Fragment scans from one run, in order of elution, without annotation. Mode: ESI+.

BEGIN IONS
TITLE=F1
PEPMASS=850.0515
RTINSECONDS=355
233.1138 19
359.8780 19
435.9404 24
437.1961 17
438.1898 20
524.4817 14
684.1655 14
756.9553 16
808.0034 100
808.0817 16
END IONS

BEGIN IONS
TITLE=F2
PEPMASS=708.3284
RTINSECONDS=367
266.1906 18
337.0981 17
395.1057 38
442.1248 20
537.4911 16
588.2678 18
648.2900 31
649.3017 19
669.4353 16
708.3194 100
END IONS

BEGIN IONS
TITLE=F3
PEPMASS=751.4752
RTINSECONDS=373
279.2698 7
408.3117 18
420.3279 9
425.3387 100
426.3440 30
437.3361 32
438.3372 17
571.4119 10
572.3984 11
573.4043 11
END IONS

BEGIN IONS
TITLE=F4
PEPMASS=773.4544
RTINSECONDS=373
235.1950 6
292.2026 11
352.2299 12
353.1479 8
410.0337 7
603.8244 7
611.4027 9
612.4037 6
734.0610 7
773.4579 100
END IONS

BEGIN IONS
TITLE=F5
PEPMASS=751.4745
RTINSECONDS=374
291.2687 17
327.1462 17
408.3128 25
420.3038 16
425.3368 98
426.3401 38
437.3389 100
443.3439 18
589.4369 20
688.3161 15
END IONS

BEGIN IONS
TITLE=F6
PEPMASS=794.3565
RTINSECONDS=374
292.2046 8
494.2563 10
549.0060 14
558.7391 9
614.2992 15
675.2510 9
701.4546 9
734.3367 63
735.3339 12
794.3533 100
END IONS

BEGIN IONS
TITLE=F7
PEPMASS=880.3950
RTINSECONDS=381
249.1736 11
469.0465 10
552.4618 11
687.9287 10
699.0172 10
820.3806 47
821.3669 10
860.0175 10
863.2689 9
880.3931 100
END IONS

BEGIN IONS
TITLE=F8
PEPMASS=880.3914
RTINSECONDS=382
196.0055 15
318.2218 15
367.0299 11
605.9749 13
607.8806 15
761.1190 12
799.8475 12
820.3737 44
821.3793 35
880.3952 100
END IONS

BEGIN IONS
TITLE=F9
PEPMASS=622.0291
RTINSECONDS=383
299.0716 15
322.9823 15
353.0177 18
406.8896 18
407.0151 16
432.3271 14
447.3266 15
540.0007 16
565.2100 30
622.0320 100
END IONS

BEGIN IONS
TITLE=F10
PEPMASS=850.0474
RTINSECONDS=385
213.1486 14
299.2691 17
311.1198 12
337.1056 22
448.1088 16
567.0743 13
744.1684 14
789.3547 15
808.0016 100
809.0145 29
END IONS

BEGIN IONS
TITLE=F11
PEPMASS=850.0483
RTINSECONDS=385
238.1202 10
297.2616 9
356.7346 9
507.0221 10
546.7044 9
660.2271 9
708.4424 9
724.2838 12
807.9998 100
809.0040 11
END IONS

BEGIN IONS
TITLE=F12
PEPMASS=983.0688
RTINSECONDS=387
284.1591 12
289.1086 18
358.9341 14
440.8806 17
625.4560 15
664.3290 13
751.2860 14
922.0075 100
923.0071 34
924.0158 19
END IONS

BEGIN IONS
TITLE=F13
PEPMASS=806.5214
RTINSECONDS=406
209.1239 100
321.1583 76
373.8866 67
413.1293 62
569.0262 67
598.2263 65
606.5590 67
667.8833 69
689.0219 77
703.4056 62
END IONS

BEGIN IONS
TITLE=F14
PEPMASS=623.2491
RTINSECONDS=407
517.2179 4
520.2606 3
535.2303 3
551.3277 3
563.2280 20
564.2376 5
579.2556 3
580.2528 3
596.2522 3
623.2533 100
END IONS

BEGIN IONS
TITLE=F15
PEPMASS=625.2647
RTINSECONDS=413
551.2279 19
552.2325 48
553.2415 27
553.2815 17
565.2471 14
579.2606 29
581.2719 45
582.2822 28
623.2563 18
625.2603 100
END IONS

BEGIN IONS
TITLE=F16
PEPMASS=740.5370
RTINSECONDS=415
195.0068 17
393.0799 21
495.1457 14
507.8010 24
549.4820 72
550.4794 29
551.4993 100
552.4991 36
638.0175 22
668.2010 17
END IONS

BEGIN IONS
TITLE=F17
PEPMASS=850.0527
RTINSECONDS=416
215.1698 21
261.1378 22
468.9944 14
475.8415 13
526.2341 14
589.5125 29
649.2184 15
713.1597 19
808.0044 100
808.9965 38
END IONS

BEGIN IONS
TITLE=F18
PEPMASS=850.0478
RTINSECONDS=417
240.0611 9
300.2759 12
359.0227 10
558.6651 10
589.5181 19
602.8031 10
647.6262 11
667.4642 11
807.9999 100
809.0064 11
END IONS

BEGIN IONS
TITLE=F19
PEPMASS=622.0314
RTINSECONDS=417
235.1152 17
411.1874 17
439.4686 20
540.0032 21
541.0090 18
548.0914 15
563.2263 100
564.2257 46
607.2674 40
622.0236 76
END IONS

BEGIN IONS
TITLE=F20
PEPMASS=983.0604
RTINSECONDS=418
300.2652 13
306.8790 12
353.2742 12
452.1985 12
483.3329 12
543.1091 13
578.1594 16
859.0596 17
922.0054 100
923.0256 34
END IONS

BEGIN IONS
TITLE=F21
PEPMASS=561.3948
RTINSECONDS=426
321.1984 14
328.9587 12
346.9853 16
367.9369 12
422.9027 12
422.9398 13
426.0047 17
469.0804 13
496.6791 17
561.3998 100
END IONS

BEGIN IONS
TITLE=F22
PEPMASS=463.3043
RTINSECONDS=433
225.1282 6
237.1627 6
263.1063 6
280.7023 7
284.0009 7
347.1577 6
347.2195 6
373.3475 6
419.2391 7
463.3043 100
END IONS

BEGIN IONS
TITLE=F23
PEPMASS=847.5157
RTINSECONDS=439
184.0712 16
250.9554 21
293.1037 22
420.3213 14
455.3921 17
496.5620 24
786.4197 20
807.9978 100
808.3264 18
847.5251 52
END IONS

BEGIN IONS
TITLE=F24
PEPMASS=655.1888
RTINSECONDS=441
595.1651 100
596.1705 36
597.1610 72
598.1665 18
599.1649 28
626.1503 30
627.1884 10
628.1515 18
640.1785 8
655.1981 11
END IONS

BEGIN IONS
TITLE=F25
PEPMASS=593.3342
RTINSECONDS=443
370.1938 7
383.7041 8
402.1400 12
433.2223 7
433.9348 8
450.3424 7
456.9669 8
478.1902 9
525.3132 7
593.3353 100
END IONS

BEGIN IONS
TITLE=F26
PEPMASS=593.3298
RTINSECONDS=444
179.1122 5
187.1118 6
304.8793 6
305.1519 5
335.2628 5
379.9302 5
441.9891 5
492.9388 6
530.2983 7
593.3309 100
END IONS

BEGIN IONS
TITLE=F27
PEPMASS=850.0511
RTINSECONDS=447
299.7552 17
401.2341 13
481.2560 13
533.9926 13
575.5085 23
589.5284 24
807.9997 100
808.0779 13
808.9998 35
810.0120 16
END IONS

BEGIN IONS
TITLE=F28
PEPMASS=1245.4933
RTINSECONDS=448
605.2377 13
606.2377 5
623.2503 100
624.2496 40
625.2545 10
END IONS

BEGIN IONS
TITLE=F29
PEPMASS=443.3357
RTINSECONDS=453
181.1213 10
198.8961 12
233.1887 8
300.2884 11
301.2522 8
351.9062 8
359.2361 8
371.0539 8
390.9124 8
443.3355 100
END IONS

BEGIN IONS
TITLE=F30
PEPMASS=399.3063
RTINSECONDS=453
185.0511 8
195.1005 11
210.1277 6
210.8652 14
311.2935 12
337.2000 15
341.2019 7
355.2719 6
399.3091 100
END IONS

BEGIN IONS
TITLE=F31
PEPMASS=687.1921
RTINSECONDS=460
250.1748 6
553.2343 23
554.2234 14
575.1982 100
576.2034 47
577.2000 14
607.2437 7
629.2484 13
649.4020 6
685.4020 9
END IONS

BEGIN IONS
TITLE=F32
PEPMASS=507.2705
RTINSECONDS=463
183.0692 3
200.1459 3
233.0762 2
248.8719 3
321.2181 3
395.2294 3
409.6956 2
427.0590 2
436.3294 2
507.2707 100
END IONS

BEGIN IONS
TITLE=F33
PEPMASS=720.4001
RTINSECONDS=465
184.0719 19
336.2986 17
549.4899 57
550.4907 38
551.4985 100
552.5070 47
578.5241 21
661.3658 17
718.4150 21
720.3937 63
END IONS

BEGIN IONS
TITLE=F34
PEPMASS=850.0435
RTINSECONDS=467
184.0745 51
220.1675 14
409.2033 13
431.3153 14
589.5350 17
590.5275 15
660.3546 14
756.2750 12
808.0060 100
808.9949 25
END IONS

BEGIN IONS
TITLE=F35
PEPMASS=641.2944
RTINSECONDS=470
493.1698 10
517.2565 12
552.2395 11
567.2363 18
579.2170 13
601.2376 15
607.2537 11
609.2857 21
639.2502 13
641.3003 100
END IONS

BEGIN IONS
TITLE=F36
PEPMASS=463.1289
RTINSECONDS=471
205.0822 22
224.0624 24
225.0426 100
281.0523 49
285.0100 18
299.0618 89
300.0578 36
301.0543 26
302.0743 22
338.8908 17
END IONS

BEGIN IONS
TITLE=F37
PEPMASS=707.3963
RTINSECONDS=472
370.3647 9
403.3083 9
456.2979 9
464.9510 13
535.4073 14
537.2894 9
693.6273 9
704.6349 9
705.4226 12
707.3928 100
END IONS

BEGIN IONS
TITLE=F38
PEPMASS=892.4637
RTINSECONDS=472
313.2729 21
398.2411 28
499.3029 19
515.2584 22
617.8174 19
623.2676 20
765.4713 24
832.4402 26
889.5644 27
892.4566 100
END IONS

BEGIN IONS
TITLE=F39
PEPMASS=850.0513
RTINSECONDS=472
184.0698 22
185.0789 18
243.0908 27
299.2616 23
522.3935 18
727.3703 17
793.4566 16
807.9968 100
809.0241 26
847.4515 18
END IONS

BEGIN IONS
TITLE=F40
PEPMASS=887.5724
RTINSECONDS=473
263.2396 23
314.1673 19
359.0211 20
499.3459 20
549.1144 18
564.5040 14
593.2878 15
695.1090 16
848.5524 14
887.5765 100
END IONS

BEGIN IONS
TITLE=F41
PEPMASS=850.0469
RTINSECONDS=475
185.0737 18
511.3648 15
517.3904 14
523.7894 16
589.5118 30
675.9670 14
707.4051 18
791.4662 16
808.0079 100
808.9836 26
END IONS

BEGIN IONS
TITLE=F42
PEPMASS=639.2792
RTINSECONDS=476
313.1715 23
441.7667 18
547.2272 21
552.2482 21
561.2427 32
579.2635 17
592.2253 18
603.2892 19
621.2694 20
639.2851 100
END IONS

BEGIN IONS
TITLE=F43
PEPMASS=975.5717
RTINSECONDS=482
335.2417 7
336.2644 10
397.3045 7
398.0091 7
425.2550 6
697.3390 11
767.4810 7
919.4907 7
973.4932 7
975.5667 100
END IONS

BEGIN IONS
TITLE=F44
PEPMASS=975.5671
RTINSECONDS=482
230.1805 7
293.1661 8
335.1094 7
395.3015 8
485.2775 8
535.7178 7
548.1927 7
707.2291 7
971.5784 9
975.5664 100
END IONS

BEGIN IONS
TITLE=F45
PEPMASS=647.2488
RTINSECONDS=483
499.2390 24
509.2264 25
515.2442 51
516.2629 26
521.2532 100
522.2582 44
525.2172 30
527.2436 24
571.2298 30
587.2223 27
END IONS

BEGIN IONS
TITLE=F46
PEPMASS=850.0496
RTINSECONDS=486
184.0754 19
450.2236 11
485.2984 10
549.5184 12
575.5076 25
589.5249 14
589.5516 11
667.3508 13
808.0027 100
847.5336 16
END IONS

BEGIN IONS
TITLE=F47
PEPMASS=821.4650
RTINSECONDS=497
178.0840 17
198.9698 14
261.2232 16
313.2820 15
346.1907 14
438.3824 18
595.4620 13
706.1591 14
819.5330 16
821.4590 100
END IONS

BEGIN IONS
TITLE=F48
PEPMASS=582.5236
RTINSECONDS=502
217.1187 14
262.1514 15
347.2936 100
348.2943 22
361.3057 11
373.3055 12
415.3539 24
416.3501 16
427.3520 37
483.4166 20
END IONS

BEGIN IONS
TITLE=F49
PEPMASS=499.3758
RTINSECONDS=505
182.1681 13
189.0888 12
190.1245 26
218.1543 12
236.1311 100
254.1380 21
261.2288 12
303.1481 11
442.2863 12
469.3419 11
END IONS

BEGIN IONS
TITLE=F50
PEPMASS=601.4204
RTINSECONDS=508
217.1823 48
331.2072 57
389.2487 67
447.2930 72
491.2588 63
505.3358 69
521.3902 65
522.4103 63
543.3701 100
563.3692 44
END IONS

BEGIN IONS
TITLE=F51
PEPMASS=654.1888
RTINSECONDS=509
494.1482 6
539.2412 100
540.2443 53
541.2446 9
583.2294 3
594.1684 55
595.1660 16
596.1663 20
597.1719 9
651.2683 3
END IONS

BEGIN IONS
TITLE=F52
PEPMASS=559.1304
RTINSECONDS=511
223.0631 29
225.0669 27
282.0601 16
285.0085 33
287.0103 22
299.0571 24
358.0680 21
373.0765 19
557.2435 20
559.1252 100
END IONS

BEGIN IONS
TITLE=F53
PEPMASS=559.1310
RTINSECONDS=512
223.0610 27
268.9956 26
282.0540 20
283.0291 18
286.0083 21
287.0138 23
299.0627 20
357.0708 19
358.0675 26
559.1297 100
END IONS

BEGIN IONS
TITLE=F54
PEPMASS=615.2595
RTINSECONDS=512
216.1368 10
228.1400 10
284.3007 11
537.2205 29
539.2371 100
540.2466 40
542.2685 14
612.4108 39
612.9047 14
613.4130 13
END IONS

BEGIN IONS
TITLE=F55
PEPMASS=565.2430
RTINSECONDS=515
309.2828 7
452.2283 8
493.2266 6
493.2698 7
503.2387 35
504.2464 17
521.2581 18
522.2587 16
537.2476 14
565.2444 100
END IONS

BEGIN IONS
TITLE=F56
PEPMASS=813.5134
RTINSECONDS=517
184.0713 23
185.1268 3
389.9857 3
411.7298 4
519.2971 8
535.2836 4
551.5012 4
577.5229 3
810.5495 6
813.5110 100
END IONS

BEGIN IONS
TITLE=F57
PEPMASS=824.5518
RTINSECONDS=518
175.1590 20
184.0746 26
259.2127 31
291.1992 19
335.2593 100
372.1987 20
484.3618 21
509.9010 20
767.4708 59
821.4657 43
END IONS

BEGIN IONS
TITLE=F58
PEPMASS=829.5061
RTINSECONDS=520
551.2823 29
703.4064 72
704.4214 34
743.4324 99
744.4329 45
783.4584 100
784.4651 50
811.4886 39
812.5015 40
829.5071 75
END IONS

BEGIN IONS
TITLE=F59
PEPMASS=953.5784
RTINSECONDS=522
186.0768 7
189.1631 12
313.2735 11
315.1906 7
330.0099 9
607.1718 8
745.5120 7
874.0115 8
951.5980 7
953.5829 100
END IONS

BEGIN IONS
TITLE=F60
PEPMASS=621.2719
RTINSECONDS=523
195.1006 38
545.2532 50
546.2518 34
561.2607 52
562.2550 44
563.2693 39
564.2608 43
605.2761 100
606.2728 33
621.2697 69
END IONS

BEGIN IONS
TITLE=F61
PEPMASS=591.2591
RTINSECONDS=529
418.2091 4
478.2299 6
480.2037 5
491.2687 4
495.3971 4
530.3472 4
531.2314 7
533.2507 19
547.2646 6
591.2617 100
END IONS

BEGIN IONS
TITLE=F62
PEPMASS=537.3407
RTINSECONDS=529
213.0746 36
214.0726 13
253.1350 11
282.2907 11
423.2038 23
461.3362 14
477.3164 38
479.2554 11
535.3198 18
537.3447 100
END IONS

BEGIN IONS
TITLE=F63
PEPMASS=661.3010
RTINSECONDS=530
459.2146 27
473.2320 35
487.2493 29
515.2442 68
516.2485 19
547.2697 22
575.2646 100
576.2651 34
601.2833 14
661.2994 38
END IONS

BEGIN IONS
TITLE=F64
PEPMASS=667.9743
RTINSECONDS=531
206.1448 39
235.1147 44
250.1784 45
369.2202 41
389.2472 100
433.2345 40
505.3319 39
551.5082 40
662.9316 39
665.3968 46
END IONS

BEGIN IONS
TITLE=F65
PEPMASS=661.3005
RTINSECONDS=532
389.2578 23
473.2287 32
487.2463 32
515.2455 31
519.2384 20
547.2606 29
575.2656 100
576.2673 30
658.4316 20
661.2958 42
END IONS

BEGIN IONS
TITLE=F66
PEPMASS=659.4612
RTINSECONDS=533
389.2514 86
487.3250 39
505.3253 48
515.2368 51
516.2440 58
563.3672 44
575.2681 100
576.2618 48
576.8787 36
657.4509 36
END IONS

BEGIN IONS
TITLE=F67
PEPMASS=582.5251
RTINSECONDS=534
347.2939 100
348.2959 35
359.2977 23
368.3551 30
386.3094 16
415.3593 43
416.3571 23
427.3550 27
483.4324 30
484.4224 23
END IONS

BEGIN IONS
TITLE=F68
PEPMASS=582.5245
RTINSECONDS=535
291.2277 13
347.2963 100
348.3005 22
359.2938 15
368.3478 13
385.3048 18
399.3208 12
415.3539 14
427.3531 16
483.4122 46
END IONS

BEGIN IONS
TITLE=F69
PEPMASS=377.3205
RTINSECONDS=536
183.1138 21
191.0627 12
194.1082 17
197.1289 15
210.0902 13
251.1834 13
252.1858 21
253.1968 14
263.2346 13
377.3171 100
END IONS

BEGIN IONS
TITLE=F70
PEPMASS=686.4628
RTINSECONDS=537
219.1749 23
258.1775 7
279.1220 100
280.1260 20
331.0934 7
335.1812 13
336.1897 7
445.1888 49
445.4370 8
446.1812 18
END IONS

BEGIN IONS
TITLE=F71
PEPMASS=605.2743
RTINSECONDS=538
216.1057 4
473.2080 6
503.2482 6
521.2537 4
545.2558 11
546.2513 11
547.2604 6
551.4577 4
603.4362 5
605.2775 100
END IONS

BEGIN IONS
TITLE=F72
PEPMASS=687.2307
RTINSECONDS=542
206.1907 11
301.0865 9
547.4039 9
562.4823 7
563.3926 8
575.5147 17
629.2745 100
630.2819 39
630.3504 8
631.2750 37
END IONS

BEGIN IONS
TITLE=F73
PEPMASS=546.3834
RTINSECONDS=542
183.0689 17
196.0708 14
321.1767 16
377.1922 21
433.2434 19
434.2510 58
435.2578 21
544.3688 23
544.4866 15
546.3753 100
END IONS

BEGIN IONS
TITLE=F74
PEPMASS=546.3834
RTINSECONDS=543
183.0638 37
227.0913 27
360.1902 21
432.2334 45
433.2329 21
434.2493 100
435.2537 25
437.2084 30
489.3142 28
544.3633 22
END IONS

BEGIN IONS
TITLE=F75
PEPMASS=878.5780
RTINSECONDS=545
305.9819 27
415.1761 96
471.2384 100
472.2403 23
527.2978 74
528.3056 48
581.2351 34
583.3550 24
675.3588 24
843.5370 21
END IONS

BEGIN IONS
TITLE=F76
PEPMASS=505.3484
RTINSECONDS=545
252.1692 14
273.1186 10
281.1070 10
391.2059 17
393.2200 55
407.2879 20
457.2811 10
503.3381 81
503.5560 13
505.3447 100
END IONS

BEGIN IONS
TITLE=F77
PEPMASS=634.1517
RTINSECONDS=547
225.0458 18
227.0425 22
248.1307 17
266.1383 22
267.1449 17
293.1707 63
300.0612 18
605.2815 15
632.4186 47
634.1494 100
END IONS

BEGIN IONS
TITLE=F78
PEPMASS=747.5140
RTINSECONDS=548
184.0739 45
195.0034 85
551.5043 25
573.4847 19
575.5037 100
576.5030 57
577.5125 22
603.5317 10
745.4927 8
745.5511 9
END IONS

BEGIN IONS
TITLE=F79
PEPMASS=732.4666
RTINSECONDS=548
184.0738 8
260.1682 17
306.1690 27
563.5036 12
573.4835 9
574.4944 7
589.4979 7
672.4455 19
673.4493 15
732.4663 100
END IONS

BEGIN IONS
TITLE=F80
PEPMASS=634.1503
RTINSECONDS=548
211.0995 22
248.1279 38
266.1364 66
293.1736 37
357.0680 27
360.0661 30
506.0942 22
572.3941 22
632.4119 100
634.1577 80
END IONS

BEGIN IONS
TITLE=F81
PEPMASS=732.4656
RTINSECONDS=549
260.1662 10
307.1784 10
560.3231 9
563.4954 9
589.4835 11
621.3452 9
671.4658 8
672.4448 20
673.4484 11
732.4681 100
END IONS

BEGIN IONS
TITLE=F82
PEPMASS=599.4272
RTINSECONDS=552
219.1225 8
236.1430 8
300.2925 7
340.3535 7
353.0854 7
355.0657 7
362.3138 12
553.2701 7
596.6020 7
599.4289 100
END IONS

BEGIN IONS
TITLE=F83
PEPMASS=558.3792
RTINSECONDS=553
197.0782 23
236.1258 39
254.1398 39
386.2325 22
388.2473 20
446.2491 100
447.2589 23
448.2650 30
500.3720 46
558.3784 81
END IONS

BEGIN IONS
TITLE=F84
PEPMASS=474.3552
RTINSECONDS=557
210.1129 4
251.1028 6
299.8457 4
309.2638 3
312.9354 3
362.2289 53
363.2377 18
365.1884 4
390.7978 4
474.3540 100
END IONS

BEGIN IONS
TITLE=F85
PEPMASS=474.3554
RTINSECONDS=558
190.1248 3
232.0916 3
249.0302 3
250.1007 11
253.1806 4
255.1789 3
362.2298 52
363.2365 13
472.4174 3
474.3541 100
END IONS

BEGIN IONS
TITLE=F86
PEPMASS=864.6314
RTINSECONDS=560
171.0785 5
184.0802 6
349.2762 6
413.2701 17
472.3538 5
473.3375 8
474.3564 100
475.3624 46
496.3068 5
806.5482 5
END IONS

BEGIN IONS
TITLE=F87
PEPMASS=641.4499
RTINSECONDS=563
205.0863 13
263.1282 22
264.1226 12
269.1519 13
281.1353 32
317.1862 19
322.1660 13
477.3181 100
478.3226 43
641.4411 18
END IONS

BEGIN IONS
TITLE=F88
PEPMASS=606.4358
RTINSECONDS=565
235.1335 65
258.1509 63
276.1582 100
322.1679 94
336.1826 54
364.1716 54
434.2927 56
494.3070 55
604.4238 30
606.4294 87
END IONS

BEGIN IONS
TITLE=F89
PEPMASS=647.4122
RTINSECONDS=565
235.1325 42
239.0821 19
257.2018 28
281.1419 54
538.3394 21
560.3252 19
588.4046 24
645.4220 36
645.4716 30
647.4142 100
END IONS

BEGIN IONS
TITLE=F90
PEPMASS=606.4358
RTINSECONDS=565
217.1252 30
235.1337 31
258.1494 64
259.1531 25
276.1612 100
322.1664 46
336.1806 77
434.2889 51
435.2956 38
606.4311 46
END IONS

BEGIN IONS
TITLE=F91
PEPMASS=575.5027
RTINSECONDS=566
197.0842 17
205.0901 11
223.0628 14
247.1105 13
248.0893 21
349.1765 18
461.2976 30
465.2484 15
573.4227 100
575.5006 43
END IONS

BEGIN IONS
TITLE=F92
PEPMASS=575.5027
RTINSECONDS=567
195.0640 22
233.2346 13
247.1073 10
255.1209 13
269.1365 12
359.2381 18
360.2202 12
461.3074 24
573.4267 100
573.4924 10
END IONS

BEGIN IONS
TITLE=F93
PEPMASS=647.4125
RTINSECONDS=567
235.1305 25
236.1368 17
264.1286 19
282.1422 14
380.2039 11
475.2610 15
475.3011 10
587.3882 20
645.4863 15
647.4165 100
END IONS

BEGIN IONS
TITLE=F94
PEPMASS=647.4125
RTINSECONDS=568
235.1345 31
264.1376 10
281.1432 13
282.1387 14
317.2505 9
475.2761 20
535.2846 26
538.3601 9
587.4025 15
647.4125 100
END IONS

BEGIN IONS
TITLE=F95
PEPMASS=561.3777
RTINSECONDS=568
180.0536 10
237.1111 58
289.1998 12
310.3157 24
353.0418 12
429.3696 11
449.2512 23
450.2564 17
558.4556 27
561.3797 100
END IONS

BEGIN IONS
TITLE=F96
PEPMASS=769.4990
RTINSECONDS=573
184.0738 44
195.0022 100
290.2446 24
300.2911 17
575.5044 45
576.5037 35
590.5179 15
597.4906 16
767.4841 19
769.4904 34
END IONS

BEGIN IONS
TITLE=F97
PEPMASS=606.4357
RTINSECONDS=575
276.1588 35
304.1521 41
305.1590 9
322.1657 100
323.1703 24
388.2821 7
434.2892 30
435.2928 8
546.4170 9
606.4340 15
END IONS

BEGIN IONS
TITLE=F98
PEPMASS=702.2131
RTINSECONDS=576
223.0644 26
225.0439 19
285.0099 29
299.0615 48
341.0195 18
355.0697 100
356.0686 29
357.0652 20
359.0284 56
360.0308 17
END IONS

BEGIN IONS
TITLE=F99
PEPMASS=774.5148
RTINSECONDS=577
184.0766 54
195.0092 7
306.1743 6
334.1606 10
575.5103 14
576.5082 9
714.4903 8
715.5013 8
772.4849 10
774.5135 100
END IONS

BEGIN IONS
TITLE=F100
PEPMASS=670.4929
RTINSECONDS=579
235.1540 20
248.1382 30
250.1415 36
284.1476 18
294.1312 100
295.1389 22
573.4806 27
575.5053 20
576.5024 18
610.4674 20
END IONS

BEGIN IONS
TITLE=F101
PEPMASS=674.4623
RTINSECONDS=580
266.1397 21
294.1324 32
295.1364 36
310.2622 23
312.1437 23
335.2142 41
421.2588 23
575.5046 55
576.5115 37
674.4568 100
END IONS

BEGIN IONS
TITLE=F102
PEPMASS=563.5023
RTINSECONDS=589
177.0851 19
219.1328 15
235.1312 15
281.2924 29
282.2767 70
310.3090 100
443.2821 15
455.4574 17
457.4661 15
561.3229 22
END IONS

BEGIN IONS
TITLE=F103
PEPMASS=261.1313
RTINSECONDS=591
178.1521 7
184.1002 10
192.1108 7
230.8939 13
233.8961 10
235.0791 5
261.1321 100
END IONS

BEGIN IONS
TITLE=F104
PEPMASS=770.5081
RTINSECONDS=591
184.0727 44
195.0034 100
313.2696 7
388.2375 7
421.2630 7
477.3134 8
575.4973 23
576.5136 8
577.5172 13
770.5072 9
END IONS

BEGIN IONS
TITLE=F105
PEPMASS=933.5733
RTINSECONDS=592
313.2733 42
335.2569 24
527.3027 10
573.4813 9
815.5519 8
901.5375 22
902.5509 19
903.5557 9
931.5698 14
933.5687 100
END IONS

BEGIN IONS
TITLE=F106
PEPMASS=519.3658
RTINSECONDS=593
251.0482 11
252.0535 10
263.1053 13
299.0507 9
307.1079 13
327.9277 9
363.1785 17
407.2407 20
408.2370 9
519.3616 100
END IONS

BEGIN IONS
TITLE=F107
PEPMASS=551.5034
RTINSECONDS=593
225.1676 56
268.8152 71
269.0454 65
275.1048 83
282.2913 71
322.2459 59
371.1595 60
443.9776 60
465.3495 57
489.3400 100
END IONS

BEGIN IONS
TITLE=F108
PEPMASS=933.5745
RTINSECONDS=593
237.0874 5
313.2693 9
335.2553 11
415.1683 7
859.5187 5
874.5749 5
901.5511 19
902.5417 13
931.5504 5
933.5758 100
END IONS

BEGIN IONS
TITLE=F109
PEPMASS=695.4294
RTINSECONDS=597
205.1612 5
551.4993 6
560.2791 5
575.4908 8
576.5114 10
597.4990 8
674.5679 6
693.4401 6
693.6182 13
695.4276 100
END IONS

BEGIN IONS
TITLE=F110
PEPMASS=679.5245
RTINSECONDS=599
233.1299 16
279.1317 18
391.2582 100
392.2643 36
393.2685 12
409.2680 14
465.3360 22
521.3885 21
522.3967 15
595.4738 14
END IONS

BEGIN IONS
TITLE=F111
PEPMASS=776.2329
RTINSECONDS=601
223.0623 15
225.0461 14
281.0494 15
299.0614 25
355.0706 100
356.0675 25
357.0672 24
359.0307 32
371.0981 19
429.0894 28
END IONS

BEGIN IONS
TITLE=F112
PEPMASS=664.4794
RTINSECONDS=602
436.2740 16
440.2323 24
492.3352 16
493.3410 14
495.2628 20
508.3636 17
552.3516 78
553.3585 40
604.4589 18
664.4767 100
END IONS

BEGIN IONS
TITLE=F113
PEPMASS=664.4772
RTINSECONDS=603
255.0937 15
260.1230 26
278.1372 27
380.2068 26
431.1503 16
440.2249 23
495.2549 34
552.3549 98
661.4593 31
664.4774 100
END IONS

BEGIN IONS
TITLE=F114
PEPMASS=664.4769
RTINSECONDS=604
278.1411 11
334.2009 9
380.2013 12
493.3452 10
508.3540 12
552.3502 54
553.3572 13
554.3519 10
662.4894 14
664.4761 100
END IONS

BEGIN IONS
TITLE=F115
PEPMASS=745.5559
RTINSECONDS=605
195.0025 30
241.0718 25
412.3712 8
503.2859 8
521.3125 10
550.4979 8
575.5042 66
576.5058 14
633.4335 14
745.5600 100
END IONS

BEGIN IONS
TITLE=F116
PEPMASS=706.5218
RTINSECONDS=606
282.2742 10
352.1342 15
411.2887 13
418.2610 11
423.3624 14
438.2931 14
482.2760 26
594.4009 66
595.4037 23
706.5198 100
END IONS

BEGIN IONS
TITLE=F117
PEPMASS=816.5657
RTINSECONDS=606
283.1177 43
291.1826 15
307.1180 13
323.1584 9
563.3849 9
603.5287 9
657.4432 10
756.5470 17
814.5372 23
816.5607 100
END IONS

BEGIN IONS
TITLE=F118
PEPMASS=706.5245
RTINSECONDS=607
251.0869 12
306.1335 16
324.1404 12
352.1351 23
355.0654 10
482.2802 20
483.2727 12
594.4008 59
595.3958 12
706.5276 100
END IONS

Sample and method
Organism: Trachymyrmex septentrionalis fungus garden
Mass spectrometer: maXis
Method: C18 reversed phase, ESI, maXis Q-TOF
Material: fungus garden
Extract: dichloromethane/methanol
Data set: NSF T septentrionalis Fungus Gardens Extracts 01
